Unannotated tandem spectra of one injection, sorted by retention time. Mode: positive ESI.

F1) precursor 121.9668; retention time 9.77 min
m=80.042 h=23
m=107.077 h=11
m=121.967 h=100

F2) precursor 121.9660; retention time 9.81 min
m=83.061 h=20
m=119.962 h=13
m=121.967 h=100

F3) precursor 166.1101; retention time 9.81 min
m=84.044 h=2
m=118.134 h=2
m=123.096 h=2
m=123.943 h=3
m=124.028 h=2
m=124.087 h=100
m=125.031 h=3
m=125.070 h=9
m=125.087 h=12
m=126.081 h=3
m=127.055 h=3
m=138.109 h=3
m=139.069 h=3
m=148.086 h=14
m=150.061 h=3
m=151.000 h=2

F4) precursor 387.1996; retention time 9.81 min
m=82.020 h=23
m=82.942 h=21
m=121.065 h=29
m=122.068 h=15
m=124.087 h=21
m=125.058 h=18
m=152.005 h=22
m=152.966 h=21
m=155.961 h=12
m=168.037 h=15
m=181.088 h=17
m=183.069 h=12
m=187.113 h=13
m=195.104 h=19
m=197.052 h=24
m=235.029 h=28
m=246.243 h=23
m=253.104 h=15
m=329.191 h=21
m=341.193 h=29
m=342.206 h=12
m=351.274 h=29
m=353.203 h=19
m=385.191 h=39
m=385.222 h=53
m=385.265 h=100
m=385.289 h=80

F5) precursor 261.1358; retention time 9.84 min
m=90.959 h=34
m=90.972 h=49
m=126.029 h=100
m=141.953 h=29
m=148.012 h=68
m=151.115 h=49
m=156.961 h=54
m=158.965 h=73
m=165.095 h=53
m=190.970 h=59
m=202.134 h=44
m=203.031 h=27
m=204.049 h=41
m=218.097 h=30
m=218.128 h=34
m=259.086 h=30
m=259.188 h=41
m=259.284 h=37

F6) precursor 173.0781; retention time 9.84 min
m=130.042 h=4
m=130.062 h=19
m=173.078 h=100

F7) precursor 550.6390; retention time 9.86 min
m=87.040 h=4
m=89.048 h=5
m=89.072 h=5
m=99.116 h=5
m=113.060 h=4
m=138.070 h=5
m=147.007 h=5
m=186.110 h=5
m=191.065 h=6
m=211.097 h=8
m=216.903 h=6
m=216.925 h=5
m=226.957 h=6
m=237.110 h=5
m=241.200 h=4
m=243.897 h=4
m=251.093 h=5
m=254.040 h=4
m=255.131 h=5
m=269.001 h=4
m=277.024 h=4
m=296.335 h=10
m=299.288 h=6
m=316.145 h=8
m=326.071 h=6
m=349.198 h=4
m=350.167 h=5
m=423.300 h=4
m=445.896 h=4
m=451.139 h=4
m=482.283 h=5
m=523.977 h=4
m=537.403 h=5
m=547.390 h=5
m=548.389 h=13
m=550.632 h=100

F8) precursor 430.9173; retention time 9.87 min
m=80.945 h=7
m=90.976 h=33
m=91.987 h=12
m=123.971 h=11
m=135.000 h=6
m=145.118 h=6
m=149.098 h=6
m=157.003 h=7
m=158.967 h=33
m=167.031 h=8
m=169.031 h=11
m=207.099 h=10
m=216.056 h=6
m=223.093 h=10
m=226.954 h=100
m=227.952 h=11
m=236.124 h=7
m=239.095 h=7
m=255.055 h=7
m=265.067 h=7
m=281.947 h=7
m=285.167 h=7
m=298.966 h=7
m=303.104 h=6
m=318.957 h=7
m=327.954 h=6
m=345.160 h=7
m=363.232 h=6
m=364.982 h=8
m=365.080 h=8
m=428.216 h=6
m=428.303 h=14
m=429.160 h=6
m=429.193 h=11
m=429.280 h=47
m=429.312 h=40

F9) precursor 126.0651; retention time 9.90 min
m=84.078 h=32
m=85.042 h=16
m=109.150 h=24
m=124.080 h=17
m=126.066 h=100

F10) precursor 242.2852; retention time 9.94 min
m=90.966 h=6
m=90.976 h=7
m=107.968 h=6
m=143.085 h=6
m=195.973 h=6
m=199.067 h=6
m=242.282 h=100

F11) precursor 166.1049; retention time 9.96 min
m=81.031 h=2
m=83.062 h=4
m=84.045 h=4
m=85.040 h=2
m=107.063 h=6
m=120.081 h=2
m=121.062 h=2
m=123.861 h=2
m=124.087 h=100
m=125.083 h=10
m=137.074 h=3
m=148.070 h=2
m=149.076 h=4
m=151.008 h=2
m=164.116 h=2

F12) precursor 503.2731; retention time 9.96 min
m=90.975 h=5
m=95.090 h=8
m=120.056 h=5
m=147.012 h=5
m=169.046 h=6
m=183.065 h=6
m=213.985 h=5
m=221.016 h=11
m=226.949 h=5
m=236.127 h=6
m=238.155 h=6
m=255.120 h=6
m=267.121 h=8
m=273.110 h=5
m=291.109 h=8
m=295.120 h=5
m=299.113 h=5
m=303.079 h=5
m=314.972 h=8
m=320.878 h=7
m=363.315 h=6
m=369.076 h=6
m=387.211 h=5
m=389.903 h=5
m=399.245 h=14
m=416.158 h=7
m=443.053 h=7
m=455.110 h=7
m=457.276 h=22
m=484.873 h=5
m=484.998 h=6
m=500.365 h=10
m=501.283 h=14
m=501.335 h=12
m=501.378 h=11
m=503.279 h=100

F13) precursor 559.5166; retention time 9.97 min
m=87.043 h=16
m=88.049 h=4
m=90.973 h=5
m=100.037 h=4
m=101.063 h=3
m=126.025 h=4
m=133.087 h=5
m=147.010 h=5
m=149.004 h=4
m=154.840 h=3
m=156.014 h=5
m=158.963 h=5
m=169.196 h=4
m=184.986 h=6
m=190.016 h=3
m=212.098 h=4
m=225.074 h=4
m=226.954 h=11
m=227.262 h=6
m=293.201 h=5
m=295.899 h=3
m=389.222 h=3
m=430.990 h=4
m=439.285 h=3
m=457.278 h=5
m=468.247 h=6
m=497.242 h=6
m=515.333 h=5
m=516.498 h=5
m=555.282 h=4
m=556.371 h=5
m=557.366 h=4
m=557.399 h=7
m=557.438 h=9
m=557.895 h=4
m=559.518 h=100

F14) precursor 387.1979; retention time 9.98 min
m=80.950 h=4
m=91.970 h=4
m=123.044 h=4
m=139.083 h=3
m=143.047 h=5
m=148.012 h=5
m=159.997 h=4
m=164.080 h=4
m=166.103 h=5
m=166.167 h=5
m=168.033 h=3
m=181.080 h=5
m=190.024 h=7
m=191.015 h=14
m=202.085 h=4
m=223.086 h=8
m=233.034 h=7
m=252.879 h=5
m=253.099 h=5
m=255.080 h=5
m=255.135 h=5
m=260.127 h=4
m=269.145 h=3
m=283.145 h=5
m=341.149 h=7
m=341.194 h=27
m=345.161 h=5
m=347.243 h=5
m=384.428 h=5
m=385.262 h=22
m=387.198 h=100

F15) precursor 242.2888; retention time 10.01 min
m=85.099 h=76
m=86.996 h=86
m=106.944 h=54
m=107.966 h=84
m=152.943 h=54
m=159.979 h=62
m=173.985 h=78
m=173.996 h=100
m=175.061 h=70
m=180.975 h=68
m=196.968 h=57
m=213.982 h=65

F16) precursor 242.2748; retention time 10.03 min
m=85.101 h=66
m=86.106 h=81
m=87.977 h=66
m=90.978 h=59
m=96.079 h=66
m=123.084 h=100
m=146.089 h=63
m=147.096 h=66
m=158.960 h=53
m=173.081 h=50
m=175.914 h=97
m=176.065 h=84
m=187.035 h=81
m=197.975 h=97
m=198.958 h=88
m=200.197 h=63
m=216.088 h=50

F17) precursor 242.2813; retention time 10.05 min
m=86.106 h=5
m=90.977 h=6
m=107.966 h=5
m=115.055 h=5
m=152.967 h=6
m=162.112 h=6
m=173.987 h=7
m=203.133 h=7
m=211.108 h=5
m=240.084 h=7
m=242.285 h=100

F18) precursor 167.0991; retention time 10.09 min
m=83.061 h=2
m=95.915 h=2
m=124.057 h=2
m=124.087 h=100
m=125.070 h=9
m=125.086 h=5
m=147.020 h=2
m=148.086 h=2
m=149.108 h=1
m=150.061 h=2
m=151.083 h=2
m=152.011 h=3
m=167.102 h=11

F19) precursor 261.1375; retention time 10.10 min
m=90.976 h=30
m=105.000 h=14
m=126.028 h=100
m=149.009 h=21
m=158.970 h=18
m=190.140 h=19
m=206.117 h=17
m=218.134 h=14
m=259.019 h=12

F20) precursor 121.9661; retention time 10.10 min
m=80.050 h=15
m=80.890 h=9
m=80.962 h=9
m=83.060 h=15
m=121.963 h=100

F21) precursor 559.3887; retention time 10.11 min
m=87.043 h=32
m=87.981 h=30
m=117.091 h=25
m=157.122 h=29
m=158.966 h=38
m=185.891 h=33
m=203.125 h=41
m=209.078 h=35
m=216.925 h=32
m=226.955 h=33
m=234.082 h=33
m=237.109 h=46
m=238.116 h=45
m=248.974 h=28
m=258.002 h=36
m=261.976 h=30
m=264.000 h=43
m=265.100 h=28
m=266.288 h=30
m=309.117 h=36
m=313.186 h=30
m=321.211 h=39
m=341.266 h=29
m=359.987 h=26
m=363.178 h=33
m=369.214 h=32
m=399.219 h=35
m=409.227 h=32
m=413.153 h=35
m=494.938 h=29
m=515.282 h=32
m=515.319 h=91
m=556.380 h=41
m=556.423 h=25
m=557.294 h=100
m=557.487 h=75

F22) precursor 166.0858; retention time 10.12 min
m=83.062 h=5
m=84.047 h=2
m=107.059 h=5
m=123.092 h=4
m=123.875 h=1
m=124.087 h=100
m=125.073 h=9
m=147.091 h=2
m=148.089 h=7
m=149.096 h=2
m=151.006 h=2

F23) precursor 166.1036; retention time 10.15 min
m=81.041 h=4
m=83.060 h=5
m=84.047 h=4
m=107.061 h=4
m=108.039 h=2
m=111.096 h=2
m=124.086 h=100
m=125.083 h=13
m=125.108 h=2
m=126.076 h=2
m=131.063 h=1
m=148.089 h=2
m=149.066 h=3
m=150.064 h=2
m=151.006 h=4
m=157.848 h=4

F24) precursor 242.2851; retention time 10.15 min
m=126.097 h=8
m=158.969 h=4
m=184.083 h=5
m=186.103 h=5
m=189.996 h=4
m=195.973 h=4
m=199.093 h=6
m=201.027 h=4
m=242.287 h=100

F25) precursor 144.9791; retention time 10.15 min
m=103.961 h=2
m=121.966 h=100
m=122.972 h=2
m=123.939 h=2
m=123.959 h=2
m=131.962 h=12

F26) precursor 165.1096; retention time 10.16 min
m=77.956 h=3
m=81.040 h=6
m=83.062 h=3
m=84.045 h=7
m=95.062 h=2
m=96.044 h=3
m=107.058 h=11
m=123.094 h=4
m=124.086 h=100
m=125.073 h=13
m=126.021 h=2
m=137.084 h=2
m=148.090 h=17
m=165.113 h=22

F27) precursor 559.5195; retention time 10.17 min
m=82.945 h=7
m=101.071 h=5
m=103.041 h=6
m=123.082 h=6
m=140.081 h=7
m=175.132 h=7
m=215.161 h=5
m=226.952 h=16
m=227.197 h=5
m=235.136 h=5
m=263.964 h=5
m=288.097 h=5
m=294.950 h=7
m=295.908 h=14
m=300.024 h=5
m=305.970 h=6
m=309.143 h=5
m=321.919 h=5
m=348.962 h=6
m=359.292 h=5
m=387.234 h=7
m=416.232 h=7
m=422.978 h=6
m=427.270 h=5
m=473.193 h=7
m=473.871 h=5
m=489.289 h=6
m=515.322 h=11
m=515.888 h=6
m=520.972 h=5
m=536.875 h=6
m=556.345 h=5
m=557.290 h=9
m=557.416 h=8
m=557.520 h=12
m=559.518 h=100

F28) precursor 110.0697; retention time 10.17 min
m=79.008 h=10
m=110.071 h=100

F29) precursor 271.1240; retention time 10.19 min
m=90.976 h=7
m=104.008 h=8
m=134.999 h=8
m=148.083 h=5
m=151.065 h=7
m=159.092 h=6
m=169.082 h=12
m=174.100 h=6
m=187.101 h=13
m=190.121 h=7
m=195.124 h=6
m=202.056 h=8
m=204.080 h=8
m=211.070 h=5
m=213.081 h=5
m=213.109 h=7
m=214.129 h=7
m=230.140 h=100
m=231.122 h=12
m=255.073 h=5

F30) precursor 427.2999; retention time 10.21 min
m=90.976 h=17
m=127.968 h=7
m=128.108 h=5
m=130.959 h=7
m=137.058 h=6
m=158.963 h=15
m=162.999 h=6
m=170.027 h=6
m=175.147 h=5
m=191.015 h=5
m=193.123 h=7
m=219.060 h=5
m=221.112 h=6
m=226.958 h=11
m=235.137 h=6
m=237.115 h=8
m=251.128 h=6
m=253.145 h=6
m=258.003 h=5
m=262.119 h=6
m=281.916 h=9
m=295.131 h=10
m=298.965 h=6
m=310.167 h=8
m=311.033 h=5
m=311.809 h=6
m=351.187 h=4
m=358.093 h=6
m=359.215 h=8
m=360.173 h=5
m=361.006 h=5
m=367.220 h=5
m=392.331 h=8
m=425.227 h=17
m=425.290 h=7
m=427.303 h=100

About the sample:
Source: Homo sapiens
Acquired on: impact
Preparation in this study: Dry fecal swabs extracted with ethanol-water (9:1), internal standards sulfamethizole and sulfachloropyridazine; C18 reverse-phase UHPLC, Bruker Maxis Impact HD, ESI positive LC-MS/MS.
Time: day 6
Clinical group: healthy
Material: feces
Method: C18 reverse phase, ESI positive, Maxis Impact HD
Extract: ethanol-water (9:1)
Dataset: Malawi Legume Study
Keywords: Stool, metabolomics
Accession: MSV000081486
